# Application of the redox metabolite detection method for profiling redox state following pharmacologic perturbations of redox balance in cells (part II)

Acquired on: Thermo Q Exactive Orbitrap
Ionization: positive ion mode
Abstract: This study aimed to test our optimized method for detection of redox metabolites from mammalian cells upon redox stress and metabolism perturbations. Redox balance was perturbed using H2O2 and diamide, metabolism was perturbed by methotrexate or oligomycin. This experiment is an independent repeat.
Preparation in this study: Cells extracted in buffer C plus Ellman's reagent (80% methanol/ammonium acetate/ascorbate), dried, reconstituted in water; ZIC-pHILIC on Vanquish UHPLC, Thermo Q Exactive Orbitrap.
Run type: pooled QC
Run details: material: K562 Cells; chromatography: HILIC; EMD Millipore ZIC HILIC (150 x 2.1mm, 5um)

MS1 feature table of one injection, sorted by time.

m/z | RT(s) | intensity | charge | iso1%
246.133 | 227 | 6.3e4 | - | -
688.217 | 229 | 8.9e5 | - | -
335.089 | 229 | 4.3e5 | - | -
190.107 | 229 | 4.2e5 | - | -
445.926 | 229 | 3.0e5 | - | -
630.047 | 229 | 1.8e5 | - | -
178.122 | 229 | 1.7e5 | - | -
836.911 | 229 | 1.4e5 | - | -
690.215 | 229 | 1.1e5 | - | -
234.184 | 229 | 1.0e5 | - | -
163.075 | 229 | 8.2e4 | - | -
338.104 | 232 | 5.4e5 | - | -
313.175 | 232 | 2.1e5 | - | -
336.325 | 232 | 7.2e4 | - | -
446.003 | 234 | 8.1e5 | - | -
197.128 | 234 | 4.9e5 | - | -
841.947 | 234 | 2.9e5 | - | -
91.054 | 234 | 1.3e5 | - | -
214.099 | 234 | 7.1e4 | - | -
335.084 | 236 | 5.6e5 | - | -
268.103 | 236 | 2.1e5 | - | -
172.097 | 236 | 1.1e5 | - | -
254.101 | 236 | 9.6e4 | - | -
440.267 | 238 | 2.0e5 | - | -
435.938 | 238 | 2.0e5 | - | -
421.959 | 238 | 1.9e5 | - | -
184.073 | 238 | 1.4e5 | - | -
90.546 | 238 | 1.4e5 | - | -
770.603 | 238 | 1.2e5 | - | -
83.775 | 238 | 1.0e5 | - | -
76.356 | 238 | 7.0e4 | - | -
214.090 | 240 | 3.4e5 | - | -
491.981 | 240 | 3.0e5 | - | -
257.112 | 240 | 2.2e5 | - | -
436.932 | 240 | 1.8e5 | - | -
488.357 | 240 | 1.2e5 | - | -
338.113 | 240 | 1.2e5 | - | -
251.184 | 240 | 8.9e4 | - | -
172.060 | 242 | 3.1e5 | - | -
433.329 | 242 | 1.7e5 | - | -
74.060 | 242 | 1.2e5 | - | -
91.054 | 242 | 1.2e5 | - | -
464.373 | 244 | 1.4e5 | - | -
610.183 | 244 | 1.2e5 | - | -
74.097 | 244 | 1.1e5 | - | -
251.077 | 246 | 7.2e5 | 1 | 12
137.046 | 246 | 6.0e5 | - | -
112.050 | 246 | 2.9e5 | - | -
258.108 | 246 | 2.8e5 | - | -
119.085 | 246 | 1.8e5 | - | -
338.018 | 246 | 1.0e5 | - | -
91.771 | 246 | 6.4e4 | - | -
179.106 | 249 | 1.1e5 | - | -
159.117 | 249 | 8.5e4 | - | -
104.070 | 251 | 3.0e5 | - | -
167.081 | 251 | 2.8e5 | - | -
158.117 | 251 | 1.8e5 | - | -
136.021 | 251 | 1.1e5 | - | -
115.123 | 251 | 1.1e5 | - | -
180.065 | 253 | 2.4e5 | - | -
336.022 | 255 | 1.0e6 | - | -
122.096 | 255 | 1.5e5 | - | -
444.031 | 257 | 1.1e6 | 1 | 16
290.123 | 257 | 9.6e5 | - | -
215.102 | 257 | 3.5e5 | - | -
413.919 | 257 | 2.9e5 | - | -
155.081 | 257 | 2.7e5 | - | -
415.160 | 257 | 1.8e5 | - | -
146.117 | 257 | 1.7e5 | - | -
137.059 | 257 | 1.2e5 | - | -
356.114 | 259 | 1.6e5 | - | -
186.076 | 261 | 2.6e5 | - | -
219.174 | 261 | 1.4e5 | - | -
813.973 | 263 | 3.9e5 | - | -
220.105 | 266 | 6.2e5 | - | -
168.011 | 266 | 2.7e5 | - | -
220.030 | 266 | 1.5e5 | - | -
413.959 | 268 | 8.4e5 | - | -
166.072 | 268 | 3.1e5 | - | -
281.098 | 270 | 2.1e5 | - | -
115.063 | 274 | 3.7e5 | - | -
90.055 | 274 | 3.3e5 | - | -
103.500 | 278 | 8.8e5 | - | -
89.997 | 278 | 4.5e5 | - | -
220.029 | 278 | 3.1e5 | - | -
412.861 | 278 | 2.9e5 | - | -
415.159 | 278 | 2.4e5 | - | -
221.115 | 280 | 9.4e5 | - | -
98.024 | 280 | 4.3e5 | - | -
89.995 | 280 | 4.0e5 | - | -
227.084 | 282 | 9.0e5 | - | -
158.117 | 285 | 1.1e6 | - | -
215.139 | 285 | 8.0e5 | - | -
166.077 | 285 | 6.2e5 | - | -
180.077 | 285 | 4.9e5 | - | -
114.037 | 285 | 4.1e5 | - | -
138.066 | 285 | 3.9e5 | - | -
364.988 | 285 | 3.6e5 | - | -
120.045 | 285 | 2.9e5 | - | -
88.278 | 285 | 2.0e5 | - | -
125.097 | 285 | 1.8e5 | - | -
337.030 | 287 | 1.0e6 | - | -
175.110 | 287 | 9.8e5 | - | -
118.065 | 287 | 9.2e5 | - | -
229.154 | 287 | 7.7e5 | - | -
107.049 | 287 | 7.4e5 | - | -
289.055 | 287 | 6.6e5 | - | -
426.204 | 287 | 4.9e5 | - | -
319.019 | 287 | 4.5e5 | - | -
410.174 | 287 | 4.2e5 | - | -
174.058 | 287 | 3.6e5 | - | -
111.081 | 287 | 3.5e5 | - | -
367.005 | 287 | 3.1e5 | - | -
454.134 | 287 | 2.3e5 | - | -
117.066 | 287 | 1.3e5 | - | -
167.083 | 289 | 8.3e5 | - | -
788.614 | 289 | 7.0e5 | 1 | 58
128.101 | 289 | 5.3e5 | - | -
787.602 | 289 | 5.0e5 | - | -
120.086 | 289 | 5.0e5 | - | -
121.078 | 289 | 5.0e5 | - | -
166.142 | 289 | 3.9e5 | - | -
77.038 | 289 | 3.1e5 | - | -
375.098 | 289 | 3.0e5 | - | -
190.086 | 289 | 2.9e5 | - | -
734.568 | 289 | 2.8e5 | - | -
120.115 | 289 | 2.8e5 | - | -
298.114 | 289 | 2.7e5 | - | -
747.607 | 289 | 2.3e5 | - | -
420.318 | 289 | 2.1e5 | - | -
121.065 | 289 | 2.1e5 | - | -
172.097 | 289 | 1.9e5 | - | -
132.065 | 289 | 1.8e5 | - | -
718.572 | 289 | 1.8e5 | - | -
119.073 | 289 | 1.8e5 | - | -
308.117 | 289 | 1.7e5 | - | -
217.064 | 289 | 1.5e5 | - | -
79.054 | 289 | 1.5e5 | - | -
814.630 | 289 | 1.5e5 | - | -
532.439 | 289 | 1.2e5 | - | -
84.507 | 289 | 8.7e4 | - | -
290.123 | 291 | 5.5e5 | - | -
88.076 | 291 | 4.0e5 | - | -
758.567 | 291 | 3.9e5 | - | -
703.573 | 291 | 3.4e5 | - | -
217.118 | 291 | 2.7e5 | - | -
120.088 | 291 | 1.8e5 | - | -
475.953 | 291 | 1.8e5 | - | -
335.015 | 291 | 1.4e5 | - | -
86.060 | 293 | 8.2e5 | - | -
762.590 | 293 | 4.7e5 | - | -
255.097 | 293 | 2.0e5 | - | -
128.070 | 293 | 2.0e5 | - | -
346.160 | 293 | 2.0e5 | - | -
735.571 | 293 | 1.5e5 | - | -
176.092 | 293 | 1.1e5 | - | -
191.139 | 293 | 1.1e5 | - | -
784.582 | 293 | 1.0e5 | - | -
300.201 | 293 | 8.7e4 | - | -
459.975 | 293 | 8.5e4 | - | -
746.604 | 295 | 4.6e5 | - | -
126.022 | 295 | 3.6e5 | - | -
818.929 | 295 | 2.7e5 | - | -
168.032 | 295 | 2.3e5 | - | -
240.142 | 295 | 2.1e5 | - | -
418.931 | 295 | 1.8e5 | - | -
813.682 | 295 | 1.7e5 | - | -
532.384 | 295 | 1.7e5 | - | -
391.284 | 295 | 1.6e5 | - | -
159.149 | 295 | 1.6e5 | - | -
192.086 | 295 | 1.5e5 | - | -
772.618 | 295 | 1.4e5 | - | -
488.357 | 295 | 1.1e5 | - | -
247.092 | 295 | 1.0e5 | - | -
242.100 | 295 | 7.9e4 | - | -
190.014 | 295 | 7.7e4 | - | -
98.984 | 295 | 7.2e4 | - | -
276.143 | 297 | 6.5e5 | - | -
174.076 | 297 | 1.9e5 | - | -
413.968 | 297 | 1.7e5 | - | -
302.123 | 297 | 1.2e5 | - | -
339.026 | 297 | 1.1e5 | - | -
707.540 | 297 | 1.1e5 | - | -
774.597 | 297 | 9.3e4 | - | -
241.107 | 297 | 8.4e4 | - | -
246.170 | 297 | 7.6e4 | - | -
394.352 | 297 | 6.6e4 | - | -
221.115 | 297 | 6.0e4 | - | -
200.091 | 299 | 4.4e5 | - | -
156.065 | 299 | 4.2e5 | - | -
351.010 | 299 | 3.5e5 | - | -
168.011 | 299 | 3.2e5 | - | -
345.086 | 299 | 2.7e5 | - | -
395.126 | 299 | 2.6e5 | - | -
440.184 | 299 | 2.4e5 | - | -
381.111 | 299 | 2.1e5 | - | -
200.176 | 299 | 2.0e5 | - | -
114.055 | 299 | 1.8e5 | - | -
444.031 | 299 | 1.8e5 | - | -
189.123 | 299 | 1.7e5 | - | -
